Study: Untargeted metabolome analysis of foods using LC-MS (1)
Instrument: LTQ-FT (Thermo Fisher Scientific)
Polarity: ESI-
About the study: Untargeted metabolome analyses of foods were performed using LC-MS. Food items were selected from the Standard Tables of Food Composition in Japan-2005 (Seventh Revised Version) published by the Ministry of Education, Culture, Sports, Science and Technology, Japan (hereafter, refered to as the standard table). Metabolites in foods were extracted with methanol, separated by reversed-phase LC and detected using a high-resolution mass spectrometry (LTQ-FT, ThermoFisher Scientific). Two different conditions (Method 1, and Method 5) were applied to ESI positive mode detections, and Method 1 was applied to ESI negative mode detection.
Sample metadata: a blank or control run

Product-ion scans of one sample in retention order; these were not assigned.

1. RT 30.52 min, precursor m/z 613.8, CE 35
**DOMINANT (over 20%)** 466.5 / 567.5 / 570.1 / 604.7
**INTERMEDIATE (5 to 20%)** 497.1 / 523.3 / 523.9 / 525.8 / 529.7 / 558.4 / 566.0 / 568.1 / 569.4 / 572.6 / 581.6 / 582.4 / 584.5 / 596.8
**MINOR (up to 5%)** 571.2

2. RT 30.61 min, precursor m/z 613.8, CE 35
**DOMINANT (over 20%)** 522.0 / 525.4 / 554.5 / 569.1 / 582.6 / 595.7 / 604.8
**INTERMEDIATE (5 to 20%)** 539.8

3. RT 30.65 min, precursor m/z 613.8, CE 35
**DOMINANT (over 20%)** 539.0 / 568.3 / 569.8 / 571.1 / 572.8 / 576.1 / 577.4 / 585.9 / 590.3 / 595.9 / 604.3
**INTERMEDIATE (5 to 20%)** 467.0 / 508.1 / 523.8 / 529.8 / 545.8 / 560.9 / 584.1 / 595.0 / 606.4

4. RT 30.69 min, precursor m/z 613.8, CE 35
**DOMINANT (over 20%)** 372.0 / 392.8 / 476.0 / 526.4 / 541.4 / 558.5 / 567.7 / 575.5 / 581.5 / 582.4 / 585.1 / 587.7 / 590.5 / 595.0 / 595.9
**INTERMEDIATE (5 to 20%)** 357.2 / 427.0 / 596.9

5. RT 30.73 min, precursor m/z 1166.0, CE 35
**DOMINANT (over 20%)** 906.0 / 1006.0
**INTERMEDIATE (5 to 20%)** 933.9 / 1166.4
**MINOR (up to 5%)** 459.3

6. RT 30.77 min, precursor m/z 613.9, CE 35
**DOMINANT (over 20%)** 367.3 / 491.8 / 566.8 / 590.8 / 595.8 / 604.5
**INTERMEDIATE (5 to 20%)** 445.7 / 468.0 / 522.7 / 542.9

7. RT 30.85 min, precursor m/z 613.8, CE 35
**DOMINANT (over 20%)** 437.9 / 467.4 / 519.8 / 539.9 / 556.3 / 566.8 / 567.8 / 569.1 / 570.9 / 578.0 / 581.4 / 584.3 / 590.3 / 595.8 / 604.5
**INTERMEDIATE (5 to 20%)** 595.1

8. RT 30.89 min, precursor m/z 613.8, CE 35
**DOMINANT (over 20%)** 526.0 / 567.8 / 569.4 / 570.5 / 580.8 / 590.6 / 613.8
**INTERMEDIATE (5 to 20%)** 323.8 / 481.9 / 550.9 / 558.5 / 594.2 / 594.9 / 596.0 / 606.8

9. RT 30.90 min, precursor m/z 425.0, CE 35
**DOMINANT (over 20%)** 376.5 / 379.3 / 381.0 / 398.2 / 407.0 / 415.8 / 416.4
**INTERMEDIATE (5 to 20%)** 191.1 / 277.9 / 310.8 / 312.9 / 324.9 / 329.4 / 382.0 / 394.8 / 407.8 / 409.8 / 425.1

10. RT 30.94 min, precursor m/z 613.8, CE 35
**DOMINANT (over 20%)** 467.6 / 509.5 / 525.6 / 526.8 / 527.9 / 553.1 / 567.9 / 569.9 / 582.2 / 595.9
**INTERMEDIATE (5 to 20%)** 539.9 / 545.9 / 551.9 / 558.8 / 569.0 / 586.9 / 597.1 / 613.9

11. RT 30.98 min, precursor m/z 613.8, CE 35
**DOMINANT (over 20%)** 525.9 / 545.8 / 567.0 / 586.9 / 596.1 / 604.6
**INTERMEDIATE (5 to 20%)** 319.0 / 331.2 / 567.9 / 569.8 / 576.7

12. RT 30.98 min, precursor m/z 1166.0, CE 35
**DOMINANT (over 20%)** 1006.1
**INTERMEDIATE (5 to 20%)** 906.2 / 1077.7 / 1145.9

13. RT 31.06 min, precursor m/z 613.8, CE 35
**DOMINANT (over 20%)** 469.9 / 526.3 / 567.5 / 590.2 / 595.5
**INTERMEDIATE (5 to 20%)** 396.7 / 559.3 / 569.9 / 570.6 / 596.3 / 598.9

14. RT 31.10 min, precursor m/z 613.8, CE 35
**DOMINANT (over 20%)** 261.3 / 516.9 / 567.8 / 578.9 / 594.9 / 596.0 / 604.9
**INTERMEDIATE (5 to 20%)** 550.0 / 570.4 / 577.2 / 581.5 / 591.0

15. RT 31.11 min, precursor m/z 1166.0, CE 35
**DOMINANT (over 20%)** 906.0

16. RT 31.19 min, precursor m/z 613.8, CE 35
**DOMINANT (over 20%)** 494.8 / 558.1 / 562.0 / 567.9 / 569.1 / 570.7 / 576.1 / 590.0 / 591.8 / 596.0 / 613.8
**INTERMEDIATE (5 to 20%)** 309.0 / 556.7

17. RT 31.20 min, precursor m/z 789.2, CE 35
**DOMINANT (over 20%)** 466.0 / 642.7 / 691.6 / 705.1 / 727.3 / 742.9 / 765.7 / 767.3 / 770.9 / 771.7
**INTERMEDIATE (5 to 20%)** 743.7

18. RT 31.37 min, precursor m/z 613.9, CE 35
**DOMINANT (over 20%)** 453.9 / 520.8 / 522.1 / 568.3 / 569.9 / 590.9 / 594.3 / 595.6 / 596.9 / 613.6
**INTERMEDIATE (5 to 20%)** 525.7 / 540.9 / 582.0 / 604.0

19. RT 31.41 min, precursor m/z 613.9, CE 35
**DOMINANT (over 20%)** 380.8 / 532.0 / 547.1 / 567.8 / 590.7
**INTERMEDIATE (5 to 20%)** 380.0 / 481.2 / 545.5 / 551.9 / 555.7 / 565.6 / 569.7 / 578.0 / 591.4 / 595.8 / 613.7

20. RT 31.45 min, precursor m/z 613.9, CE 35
**DOMINANT (over 20%)** 501.0 / 510.8 / 524.0 / 540.9 / 567.8 / 582.5 / 590.8 / 595.6 / 596.3 / 605.1
**INTERMEDIATE (5 to 20%)** 161.9 / 394.0 / 467.7 / 499.9 / 552.5 / 598.0

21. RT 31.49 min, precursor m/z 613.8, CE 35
**DOMINANT (over 20%)** 525.9 / 560.4 / 567.3 / 567.9 / 569.2 / 584.8 / 590.6
**INTERMEDIATE (5 to 20%)** 345.2 / 467.7 / 547.8 / 595.6 / 604.4

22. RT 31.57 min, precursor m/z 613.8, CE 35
**DOMINANT (over 20%)** 382.0 / 467.6 / 523.9 / 541.9 / 545.7 / 551.8 / 567.9 / 569.7 / 570.8 / 577.0 / 596.0 / 614.0
**INTERMEDIATE (5 to 20%)** 522.9 / 525.2 / 530.5 / 560.2 / 582.9 / 591.3 / 596.7

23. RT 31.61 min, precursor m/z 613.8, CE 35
**DOMINANT (over 20%)** 476.7 / 505.8 / 538.0 / 545.5 / 546.5 / 567.8 / 570.9 / 577.9 / 595.9
**INTERMEDIATE (5 to 20%)** 497.5 / 521.1

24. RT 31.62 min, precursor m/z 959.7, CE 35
**DOMINANT (over 20%)** 785.8 / 936.4 / 941.7 / 960.1

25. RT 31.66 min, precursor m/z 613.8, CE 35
**DOMINANT (over 20%)** 299.0 / 353.3 / 461.3 / 469.9 / 522.4 / 526.1 / 558.0 / 568.1 / 569.6 / 585.7 / 591.1 / 592.1 / 594.0
**INTERMEDIATE (5 to 20%)** 552.5 / 578.2 / 584.3 / 604.4

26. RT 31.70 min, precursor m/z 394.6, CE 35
**DOMINANT (over 20%)** 276.9 / 347.8 / 349.1 / 350.8 / 362.3 / 376.2 / 377.0
**INTERMEDIATE (5 to 20%)** 307.0 / 310.0 / 349.9 / 364.7

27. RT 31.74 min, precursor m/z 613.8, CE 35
**DOMINANT (over 20%)** 563.9 / 569.1 / 570.1 / 581.3 / 590.3 / 595.6 / 598.8
**INTERMEDIATE (5 to 20%)** 331.1 / 525.2 / 585.7 / 613.9

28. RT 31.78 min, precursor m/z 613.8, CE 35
**DOMINANT (over 20%)** 578.0 / 586.1 / 596.7
**INTERMEDIATE (5 to 20%)** 332.0 / 414.6 / 495.8 / 525.7 / 536.9 / 567.7 / 590.2 / 591.3
**MINOR (up to 5%)** 594.8 / 613.6

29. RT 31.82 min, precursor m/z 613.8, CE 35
**DOMINANT (over 20%)** 465.2 / 567.9 / 570.2 / 595.6 / 604.2
**INTERMEDIATE (5 to 20%)** 316.9 / 467.3 / 481.9 / 493.2 / 502.8 / 513.7 / 525.6 / 545.0 / 568.7 / 569.4 / 590.6
**MINOR (up to 5%)** 546.1 / 549.5 / 583.6 / 596.2

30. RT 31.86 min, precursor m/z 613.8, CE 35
**DOMINANT (over 20%)** 375.6 / 562.9 / 567.9 / 585.0 / 590.7 / 595.7 / 604.2
**INTERMEDIATE (5 to 20%)** 427.3 / 467.9 / 485.1 / 523.9 / 571.0 / 572.0 / 586.9 / 598.6 / 599.5 / 613.7
**MINOR (up to 5%)** 523.3

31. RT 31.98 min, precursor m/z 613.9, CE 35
**DOMINANT (over 20%)** 360.3 / 456.0 / 468.1 / 468.8 / 521.8 / 523.4 / 526.1 / 550.5 / 567.1 / 567.9 / 570.0 / 571.2 / 576.1 / 577.9 / 580.9 / 591.4 / 592.5 / 594.7 / 595.7 / 596.9

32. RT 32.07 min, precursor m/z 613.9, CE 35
**DOMINANT (over 20%)** 379.7 / 557.8 / 560.7 / 564.9 / 567.7 / 569.0 / 590.7 / 594.7 / 596.2 / 604.8
**INTERMEDIATE (5 to 20%)** 478.1 / 480.0 / 541.3 / 544.7 / 570.7 / 584.5 / 595.6 / 603.8 / 608.6
**MINOR (up to 5%)** 518.0

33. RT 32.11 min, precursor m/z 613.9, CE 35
**DOMINANT (over 20%)** 315.3 / 519.5 / 525.7 / 530.1 / 530.9 / 540.8 / 558.9 / 561.6 / 567.3 / 569.7 / 596.1 / 605.0 / 613.9
**INTERMEDIATE (5 to 20%)** 283.3 / 340.2 / 356.1 / 467.7 / 478.0 / 485.2 / 524.0 / 568.0

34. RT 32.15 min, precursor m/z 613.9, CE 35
**DOMINANT (over 20%)** 568.0 / 569.3 / 586.9 / 590.8 / 595.9 / 604.2
**INTERMEDIATE (5 to 20%)** 492.1 / 495.9 / 506.4 / 518.3 / 525.7 / 545.9 / 592.4

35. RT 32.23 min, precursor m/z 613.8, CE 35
**DOMINANT (over 20%)** 523.9 / 567.8 / 578.8 / 591.1 / 613.7
**INTERMEDIATE (5 to 20%)** 306.2 / 525.1 / 526.1 / 527.0 / 539.6 / 569.5 / 577.0 / 590.2 / 603.0

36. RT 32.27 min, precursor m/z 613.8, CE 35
**DOMINANT (over 20%)** 500.8 / 525.7 / 532.0 / 536.7 / 569.4 / 573.5 / 584.2 / 590.5 / 591.2 / 595.9
**INTERMEDIATE (5 to 20%)** 238.0 / 504.2 / 511.8 / 523.9 / 554.9 / 559.1 / 560.5 / 567.0 / 570.3 / 577.8 / 582.3 / 596.5

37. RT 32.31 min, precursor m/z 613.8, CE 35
**DOMINANT (over 20%)** 549.7 / 560.7 / 567.7 / 570.0 / 581.5 / 586.2 / 587.3 / 590.3 / 590.9 / 591.6 / 594.2 / 595.1 / 604.1
**INTERMEDIATE (5 to 20%)** 484.2 / 497.9 / 509.1 / 541.2 / 550.9 / 566.7 / 568.7 / 579.3

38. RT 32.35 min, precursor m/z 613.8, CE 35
**DOMINANT (over 20%)** 520.1 / 545.8 / 567.9 / 569.9 / 582.7 / 590.7 / 595.3 / 604.4
**INTERMEDIATE (5 to 20%)** 558.0

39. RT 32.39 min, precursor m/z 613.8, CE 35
**DOMINANT (over 20%)** 357.2 / 466.1 / 526.1 / 545.2 / 546.1 / 560.8 / 567.9 / 591.1 / 596.1 / 604.4
**INTERMEDIATE (5 to 20%)** 399.1 / 467.9 / 523.0 / 549.6 / 557.7 / 583.2

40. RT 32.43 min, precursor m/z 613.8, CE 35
**DOMINANT (over 20%)** 516.8 / 526.8 / 548.4 / 560.9 / 567.3 / 582.1 / 584.2 / 590.8 / 595.7
**INTERMEDIATE (5 to 20%)** 250.8 / 524.0 / 525.8 / 550.6 / 570.0 / 578.2
**MINOR (up to 5%)** 568.2
